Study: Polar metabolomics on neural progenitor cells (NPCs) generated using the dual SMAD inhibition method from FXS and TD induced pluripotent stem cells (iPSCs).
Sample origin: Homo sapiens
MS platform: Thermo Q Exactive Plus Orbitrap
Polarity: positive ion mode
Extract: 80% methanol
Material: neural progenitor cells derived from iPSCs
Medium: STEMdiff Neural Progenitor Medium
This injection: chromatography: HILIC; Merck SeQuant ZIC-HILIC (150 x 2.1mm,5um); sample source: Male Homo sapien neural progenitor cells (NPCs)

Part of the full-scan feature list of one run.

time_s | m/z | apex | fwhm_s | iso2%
833 | 91.095 | 3.2e4 | 10 | -
836 | 227.164 | 3.6e4 | 10 | -
837 | 244.033 | 4.3e4 | 12 | -
837 | 165.077 | 3.5e4 | 7 | -
839 | 132.077 | 1.4e5 | 9 | -
839 | 165.068 | 1.1e5 | 218 | -
839 | 148.060 | 4.7e4 | 9 | -
839 | 244.902 | 4.7e4 | 74 | -
839 | 124.004 | 3.8e4 | 20 | -
840 | 163.033 | 5.1e4 | 36 | -
840 | 158.922 | 4.3e4 | 43 | -
840 | 238.167 | 4.2e4 | 35 | -
842 | 219.989 | 4.5e4 | 19 | -
842 | 171.157 | 4.4e4 | 35 | -
842 | 193.108 | 4.0e4 | 23 | -
843 | 204.008 | 4.3e4 | 25 | -
845 | 151.112 | 4.2e4 | 12 | -
845 | 257.967 | 3.8e4 | 30 | -
846 | 137.107 | 5.3e4 | 94 | -
846 | 315.272 | 4.6e4 | 53 | -
846 | 142.142 | 4.4e4 | 38 | -
846 | 186.008 | 4.2e4 | 128 | -
846 | 127.123 | 4.2e4 | 13 | -
846 | 193.143 | 4.1e4 | 14 | -
846 | 171.142 | 4.0e4 | 16 | -
846 | 186.222 | 4.0e4 | 39 | -
846 | 121.076 | 3.1e4 | 16 | -
849 | 226.123 | 5.0e4 | 46 | -
849 | 91.030 | 4.5e4 | 48 | -
850 | 167.082 | 5.0e4 | 53 | -
850 | 325.143 | 4.7e4 | 13 | -
850 | 389.345 | 4.7e4 | 19 | -
850 | 123.092 | 4.5e4 | 20 | -
850 | 201.123 | 4.2e4 | 23 | -
852 | 108.081 | 5.1e4 | 17 | -
852 | 194.154 | 5.0e4 | 52 | -
852 | 269.247 | 4.5e4 | 62 | -
852 | 184.133 | 4.3e4 | 26 | -
853 | 155.982 | 4.1e4 | 17 | -
855 | 78.956 | 4.7e4 | 65 | -
855 | 452.881 | 4.4e4 | 43 | -
855 | 123.060 | 3.6e4 | 36 | -
855 | 111.081 | 3.4e4 | 10 | -
856 | 236.164 | 4.8e4 | 58 | -
856 | 236.149 | 4.8e4 | 130 | -
856 | 436.342 | 3.9e4 | 52 | -
856 | 303.921 | 3.7e4 | 27 | -
856 | 183.975 | 3.4e4 | 12 | -
858 | 163.033 | 5.4e4 | 94 | -
858 | 191.093 | 4.4e4 | 12 | -
858 | 180.044 | 3.4e4 | 9 | -
858 | 115.076 | 3.2e4 | 13 | -
860 | 268.212 | 7.7e4 | 124 | -
862 | 115.050 | 4.4e4 | 19 | -
862 | 227.164 | 3.8e4 | 27 | -
862 | 182.092 | 3.8e4 | 26 | -
862 | 202.144 | 3.8e4 | 6 | -
862 | 215.223 | 3.7e4 | 14 | -
863 | 275.175 | 4.5e4 | 25 | -
863 | 182.118 | 4.3e4 | 35 | -
863 | 158.922 | 3.9e4 | 16 | -
863 | 145.170 | 3.8e4 | 13 | -
863 | 257.152 | 3.3e4 | 7 | -
865 | 123.060 | 3.1e4 | 12 | -
866 | 123.051 | 4.3e4 | 88 | -
866 | 198.124 | 3.8e4 | 30 | -
866 | 194.126 | 3.2e4 | 20 | -
868 | 142.061 | 4.1e4 | 48 | -
868 | 212.085 | 3.1e4 | 7 | -
868 | 170.081 | 2.8e4 | 12 | -
869 | 193.095 | 5.1e4 | 33 | -
869 | 155.982 | 4.7e4 | 23 | -
869 | 301.932 | 4.2e4 | 19 | -
869 | 99.067 | 3.4e4 | 30 | -
869 | 179.990 | 3.2e4 | 10 | -
869 | 159.100 | 3.2e4 | 22 | -
869 | 175.131 | 3.1e4 | 13 | -
872 | 239.106 | 3.3e5 | 9 | -
872 | 132.077 | 1.9e5 | 6 | -
872 | 147.055 | 4.0e4 | 33 | -
872 | 183.149 | 3.9e4 | 20 | -
872 | 188.942 | 3.4e4 | 13 | -
872 | 171.102 | 2.9e4 | 9 | -
873 | 150.103 | 4.2e4 | 19 | -
873 | 121.076 | 4.0e4 | 9 | -
873 | 86.084 | 3.5e4 | 13 | -
873 | 101.035 | 3.4e4 | 30 | -
873 | 171.138 | 3.3e4 | 10 | -
873 | 123.007 | 3.3e4 | 22 | -
873 | 151.075 | 3.1e4 | 12 | -
875 | 186.222 | 4.4e4 | 13 | -
876 | 125.060 | 4.4e4 | 85 | -
876 | 255.232 | 4.4e4 | 48 | -
876 | 232.170 | 4.0e4 | 10 | -
878 | 398.232 | 3.6e4 | 32 | -
879 | 106.087 | 5.7e4 | 151 | -
879 | 127.050 | 4.6e4 | 92 | -
879 | 199.133 | 3.8e4 | 17 | -
881 | 389.345 | 4.0e4 | 9 | -
881 | 198.950 | 3.6e4 | 12 | -
881 | 223.180 | 3.1e4 | 6 | -
882 | 115.076 | 4.0e4 | 30 | -
882 | 191.093 | 3.5e4 | 20 | -
882 | 127.123 | 3.4e4 | 29 | -
884 | 212.085 | 3.5e4 | 10 | -
885 | 218.139 | 4.8e4 | 100 | -
885 | 124.004 | 4.4e4 | 38 | -
885 | 311.164 | 3.9e4 | 23 | -
885 | 223.154 | 3.8e4 | 23 | -
886 | 138.103 | 5.4e4 | 153 | -
886 | 197.129 | 5.1e4 | 92 | -
886 | 162.076 | 5.0e4 | 172 | -
886 | 220.118 | 4.9e4 | 48 | -
886 | 196.126 | 3.9e4 | 23 | -
886 | 225.148 | 3.8e4 | 20 | -
886 | 85.040 | 3.5e4 | 10 | -
886 | 346.982 | 3.4e4 | 17 | -
886 | 259.963 | 3.1e4 | 16 | -
888 | 181.031 | 8.8e4 | 179 | -
888 | 170.092 | 5.1e4 | 89 | -
888 | 93.070 | 4.8e4 | 16 | -
888 | 193.108 | 3.9e4 | 13 | -
889 | 171.157 | 4.5e4 | 23 | -
889 | 228.196 | 4.4e4 | 25 | -
891 | 142.052 | 5.4e4 | 179 | -
891 | 199.108 | 3.7e4 | 16 | -
892 | 132.077 | 5.4e5 | 7 | -
892 | 130.050 | 5.3e5 | 6 | -
892 | 160.133 | 3.6e4 | 29 | -
892 | 182.009 | 3.0e4 | 13 | -
894 | 202.144 | 4.0e4 | 40 | -
894 | 192.102 | 3.8e4 | 19 | -
894 | 284.295 | 3.5e4 | 19 | -
894 | 123.092 | 3.4e4 | 12 | -
895 | 211.169 | 4.8e4 | 85 | -
895 | 243.178 | 4.2e4 | 10 | -
895 | 198.124 | 3.4e4 | 12 | -
896 | 262.907 | 4.2e4 | 32 | -
896 | 187.097 | 3.8e4 | 30 | -
898 | 171.139 | 4.3e4 | 76 | -
898 | 183.149 | 3.9e4 | 14 | -
898 | 159.100 | 3.2e4 | 7 | -
898 | 108.081 | 3.2e4 | 22 | -
899 | 197.008 | 7.7e4 | 167 | -
899 | 232.170 | 4.0e4 | 17 | -
899 | 198.950 | 3.5e4 | 26 | -
901 | 202.918 | 4.6e4 | 43 | -
901 | 297.242 | 4.3e4 | 32 | -
901 | 133.086 | 4.2e4 | 30 | -
901 | 221.023 | 4.0e4 | 26 | -
901 | 190.126 | 3.9e4 | 16 | -
901 | 115.050 | 3.8e4 | 22 | -
901 | 183.138 | 3.7e4 | 9 | -
902 | 275.175 | 4.1e4 | 6 | -
902 | 302.966 | 3.8e4 | 35 | -
902 | 129.070 | 3.5e4 | 32 | -
904 | 196.118 | 4.8e4 | 108 | -
904 | 225.185 | 3.1e4 | 12 | -
905 | 130.123 | 5.1e4 | 170 | -
905 | 164.107 | 4.5e4 | 151 | -
905 | 197.117 | 4.4e4 | 59 | -
905 | 157.086 | 3.9e4 | 16 | -
905 | 212.106 | 3.8e4 | 13 | -
907 | 215.154 | 8.8e4 | 12 | -
907 | 115.054 | 4.4e4 | 64 | -
907 | 140.071 | 4.2e4 | 48 | -
907 | 238.167 | 4.2e4 | 36 | -
907 | 346.982 | 3.2e4 | 16 | -
908 | 228.196 | 3.7e4 | 12 | -
908 | 250.201 | 2.8e4 | 16 | -
909 | 182.093 | 3.5e4 | 20 | -
911 | 205.004 | 4.2e4 | 23 | -
911 | 99.067 | 3.0e4 | 16 | -
912 | 226.180 | 5.0e4 | 40 | -
912 | 171.142 | 4.0e4 | 56 | -
912 | 125.096 | 4.0e4 | 26 | -
914 | 155.982 | 4.2e4 | 42 | -
914 | 212.085 | 3.5e4 | 27 | -
915 | 171.157 | 4.0e4 | 17 | -
915 | 127.050 | 3.9e4 | 16 | -
915 | 227.127 | 3.7e4 | 25 | -
915 | 255.195 | 3.6e4 | 19 | -
915 | 199.097 | 3.5e4 | 9 | -
917 | 454.870 | 4.9e4 | 160 | -
917 | 108.081 | 3.8e4 | 10 | -
917 | 191.093 | 3.5e4 | 12 | -
917 | 243.178 | 3.4e4 | 9 | -
918 | 245.136 | 5.8e4 | 13 | -
918 | 215.154 | 4.8e4 | 14 | -
918 | 222.149 | 4.2e4 | 16 | -
918 | 246.170 | 3.6e4 | 17 | -
918 | 139.112 | 3.3e4 | 20 | -
920 | 193.095 | 5.3e4 | 75 | -
920 | 437.925 | 4.3e4 | 17 | -
920 | 194.126 | 3.9e4 | 25 | -
920 | 157.170 | 3.9e4 | 17 | -
920 | 83.050 | 3.7e4 | 88 | -
920 | 85.065 | 3.1e4 | 27 | -
921 | 115.050 | 4.5e4 | 13 | -
922 | 196.126 | 4.4e4 | 62 | -
924 | 123.117 | 4.3e4 | 79 | -
924 | 171.157 | 4.1e4 | 26 | -
925 | 195.974 | 5.2e4 | 164 | -
925 | 285.200 | 4.0e4 | 17 | -
925 | 124.004 | 4.0e4 | 39 | -
925 | 204.123 | 4.0e4 | 17 | -
925 | 123.092 | 3.9e4 | 13 | -
925 | 85.040 | 3.6e4 | 17 | -
925 | 179.107 | 3.2e4 | 14 | -
927 | 125.096 | 4.5e4 | 14 | -
927 | 226.180 | 3.7e4 | 33 | -
928 | 239.106 | 1.4e5 | 14 | -
928 | 132.077 | 1.0e5 | 17 | -
928 | 179.990 | 4.7e4 | 79 | -
928 | 202.144 | 4.7e4 | 16 | -
928 | 123.007 | 4.5e4 | 12 | -
928 | 227.164 | 4.0e4 | 20 | -
928 | 115.076 | 3.6e4 | 26 | -
928 | 238.167 | 3.4e4 | 30 | -
930 | 175.112 | 3.6e4 | 16 | -
930 | 137.096 | 3.5e4 | 17 | -
931 | 207.138 | 4.3e4 | 89 | -
931 | 151.112 | 4.2e4 | 27 | -
931 | 225.148 | 3.7e4 | 14 | -
931 | 209.117 | 3.3e4 | 10 | -
933 | 111.081 | 3.8e4 | 16 | -
934 | 123.060 | 4.0e4 | 56 | -
934 | 208.170 | 4.0e4 | 26 | -
934 | 165.102 | 3.8e4 | 10 | -
934 | 223.154 | 3.3e4 | 10 | -
935 | 198.124 | 4.2e4 | 13 | -
935 | 171.102 | 3.9e4 | 56 | -
938 | 182.093 | 3.9e4 | 23 | -
938 | 142.061 | 3.8e4 | 48 | -
938 | 220.118 | 3.8e4 | 48 | -
940 | 250.201 | 4.7e4 | 25 | -
940 | 102.013 | 3.2e4 | 12 | -
941 | 88.096 | 4.6e4 | 20 | -
941 | 135.067 | 4.3e4 | 35 | -
941 | 150.103 | 4.3e4 | 42 | -
941 | 181.086 | 4.0e4 | 14 | -
941 | 136.112 | 3.7e4 | 6 | -
941 | 255.159 | 3.5e4 | 17 | -
941 | 315.272 | 3.4e4 | 10 | -
941 | 238.180 | 3.4e4 | 26 | -
943 | 438.841 | 5.8e4 | 50 | -
943 | 78.956 | 5.0e4 | 62 | -
943 | 246.170 | 3.6e4 | 9 | -
943 | 170.081 | 3.1e4 | 14 | -
946 | 225.185 | 4.1e4 | 25 | -
947 | 255.195 | 4.4e4 | 17 | -
947 | 199.133 | 4.3e4 | 61 | -
947 | 285.200 | 4.2e4 | 25 | -
947 | 93.070 | 4.1e4 | 23 | -
947 | 110.097 | 3.9e4 | 9 | -
947 | 115.050 | 3.9e4 | 26 | -
947 | 254.175 | 3.5e4 | 9 | -
947 | 269.099 | 3.3e4 | 10 | -
947 | 225.148 | 2.9e4 | 10 | -
948 | 173.129 | 4.8e4 | 98 | -
948 | 147.055 | 4.1e4 | 12 | -
948 | 436.342 | 3.6e4 | 10 | -
950 | 191.093 | 4.2e4 | 30 | -
950 | 178.097 | 3.3e4 | 10 | -
950 | 75.094 | 3.2e4 | 22 | -
950 | 192.102 | 3.1e4 | 12 | -
950 | 221.023 | 3.0e4 | 10 | -
951 | 165.077 | 4.5e4 | 68 | -
951 | 136.112 | 4.0e4 | 12 | -
951 | 174.001 | 3.7e4 | 12 | -
953 | 197.117 | 4.5e4 | 33 | -
953 | 171.102 | 4.1e4 | 40 | -
953 | 222.149 | 4.1e4 | 23 | -
953 | 243.178 | 3.5e4 | 32 | -
956 | 99.067 | 4.6e4 | 43 | -
956 | 123.117 | 4.0e4 | 10 | -
956 | 183.138 | 3.5e4 | 19 | -
956 | 251.164 | 3.2e4 | 14 | -
957 | 251.070 | 3.8e4 | 35 | -
957 | 142.098 | 3.6e4 | 48 | -
960 | 168.077 | 5.1e4 | 170 | -
960 | 153.066 | 5.1e4 | 120 | -
960 | 202.918 | 4.6e4 | 17 | -
960 | 227.164 | 4.5e4 | 39 | -
960 | 242.999 | 4.1e4 | 23 | -
960 | 135.067 | 3.6e4 | 14 | -
960 | 186.008 | 3.0e4 | 12 | -
960 | 229.235 | 3.0e4 | 14 | -
961 | 111.081 | 4.4e4 | 16 | -
961 | 123.051 | 3.7e4 | 42 | -
963 | 151.112 | 4.7e4 | 16 | -
963 | 123.092 | 3.7e4 | 27 | -
963 | 183.149 | 3.3e4 | 12 | -
964 | 123.060 | 4.3e4 | 10 | -
966 | 166.123 | 4.4e4 | 128 | -
966 | 262.907 | 3.6e4 | 9 | -
967 | 201.112 | 4.4e4 | 20 | -
967 | 137.107 | 3.9e4 | 9 | -
967 | 181.097 | 3.8e4 | 10 | -
967 | 165.102 | 3.5e4 | 10 | -
967 | 256.263 | 3.1e4 | 12 | -
970 | 176.093 | 3.9e4 | 12 | -
971 | 204.123 | 4.5e4 | 36 | -
973 | 190.126 | 3.8e4 | 9 | -
973 | 208.170 | 3.8e4 | 19 | -
973 | 83.050 | 3.6e4 | 12 | -
976 | 108.081 | 3.9e4 | 10 | -
977 | 297.242 | 4.4e4 | 10 | -
977 | 258.170 | 4.1e4 | 10 | -
977 | 193.143 | 4.0e4 | 17 | -
977 | 141.077 | 3.4e4 | 45 | -
977 | 145.170 | 2.8e4 | 10 | -
980 | 212.085 | 3.2e4 | 19 | -
980 | 177.127 | 3.0e4 | 13 | -
982 | 142.061 | 3.6e4 | 12 | -
983 | 219.989 | 4.8e4 | 123 | -
